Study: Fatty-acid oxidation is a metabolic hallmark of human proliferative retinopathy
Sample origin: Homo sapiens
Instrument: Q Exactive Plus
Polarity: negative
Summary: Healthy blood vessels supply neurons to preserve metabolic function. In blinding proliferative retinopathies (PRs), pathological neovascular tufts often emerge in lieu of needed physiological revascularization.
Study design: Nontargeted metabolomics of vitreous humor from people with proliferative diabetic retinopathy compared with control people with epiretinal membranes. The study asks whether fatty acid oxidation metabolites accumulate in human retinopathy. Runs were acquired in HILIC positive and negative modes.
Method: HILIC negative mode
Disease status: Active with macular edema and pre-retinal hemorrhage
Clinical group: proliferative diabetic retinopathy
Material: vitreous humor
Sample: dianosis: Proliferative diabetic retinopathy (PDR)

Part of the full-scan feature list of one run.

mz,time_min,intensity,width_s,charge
155.947,0.71,4.1e5,23,-
176.976,0.71,1.8e5,41,-
142.020,0.72,5.3e5,15,-
130.944,0.72,4.5e5,31,-
175.036,0.72,2.2e5,7,-
202.986,0.73,2.7e5,59,-
196.994,0.73,2.5e5,68,-
141.001,0.73,1.4e5,2,-
111.000,0.73,1.3e5,2,-
182.979,0.74,2.7e5,56,-
212.055,0.74,1.3e5,3,-
89.024,0.74,1.4e6,1,-
254.961,0.74,2.9e5,40,-
212.061,0.75,4.2e5,26,-
175.051,0.75,2.4e5,4,-
233.047,0.75,2.2e5,45,-
89.024,0.76,1.4e6,4,-
177.040,0.76,1.2e6,12,-
155.947,0.76,3.5e5,3,1
299.063,0.78,6.9e5,51,-
287.044,0.78,1.7e5,46,-
208.935,0.78,2.1e5,40,-
141.001,0.78,1.6e5,7,-
257.070,0.78,1.4e5,25,-
232.925,0.79,9.2e5,40,-
175.036,0.79,2.5e5,8,-
175.037,0.79,2.3e5,4,-
247.062,0.79,2.0e5,45,-
225.080,0.79,2.0e5,51,-
119.017,0.79,9.2e5,22,-
234.921,0.79,1.2e5,5,-
155.947,0.81,3.7e5,43,-
260.956,0.81,2.7e5,38,-
169.963,0.83,2.6e5,39,-
397.136,0.85,1.2e5,14,-
89.024,0.87,1.5e6,2,-
130.944,0.87,4.0e5,2,-
110.993,0.87,3.2e5,11,-
141.001,0.87,1.7e5,2,-
96.977,0.88,1.5e5,12,-
188.971,0.90,8.7e5,73,-
177.040,0.91,1.2e6,3,-
156.944,0.91,2.6e5,64,-
89.024,0.91,1.5e6,3,-
175.035,0.92,2.3e5,7,-
221.085,0.92,1.4e5,20,-
188.978,0.93,2.0e5,61,-
141.001,0.94,1.6e5,3,-
187.977,0.94,1.5e5,59,-
163.061,0.94,1.4e5,19,-
201.989,0.94,3.7e5,62,-
187.973,0.94,1.2e6,73,-
212.062,0.94,3.2e5,12,-
695.316,0.95,7.1e5,3,1
205.160,0.95,2.8e5,91,1
447.135,0.95,1.5e5,3,-
124.012,0.95,1.8e5,18,-
91.022,0.95,1.6e5,5,-
175.051,0.96,2.7e5,16,-
116.973,0.96,1.2e5,6,-
313.079,0.97,2.5e5,7,1
77.970,0.97,1.8e5,46,-
165.041,0.97,5.6e5,6,-
100.934,0.98,1.1e6,4,-
141.001,0.98,1.6e5,8,-
157.123,0.99,1.5e6,3,1
171.139,0.99,1.3e5,11,-
89.024,0.99,1.3e6,1,-
242.176,0.99,1.3e6,4,1
381.313,0.99,2.7e5,3,1
186.114,1.00,4.4e5,3,-
239.060,1.00,6.5e5,6,-
223.028,1.00,3.2e5,6,-
367.213,1.00,2.4e5,2,-
283.264,1.01,6.2e5,22,1
389.291,1.01,2.2e5,2,-
417.323,1.01,2.1e5,2,1
226.182,1.01,1.9e5,5,-
297.135,1.01,1.5e5,2,-
255.233,1.01,7.5e5,88,-
257.187,1.01,3.1e5,3,-
373.187,1.01,2.0e5,10,-
415.234,1.01,1.7e5,4,-
325.250,1.01,1.5e5,2,-
371.208,1.01,1.5e5,2,-
431.229,1.01,1.4e5,5,-
386.328,1.01,1.2e5,2,-
99.045,1.01,8.6e5,9,1
175.051,1.01,3.1e5,2,-
357.192,1.01,2.0e5,7,-
313.166,1.01,1.7e5,4,-
199.098,1.01,1.4e5,6,-
297.047,1.01,1.3e5,2,-
355.177,1.01,1.2e5,5,-
169.087,1.02,1.8e5,8,-
285.101,1.02,1.4e6,76,-
119.017,1.02,9.8e5,20,-
208.069,1.02,6.7e5,51,-
175.051,1.02,3.2e5,6,-
309.171,1.02,1.9e5,12,-
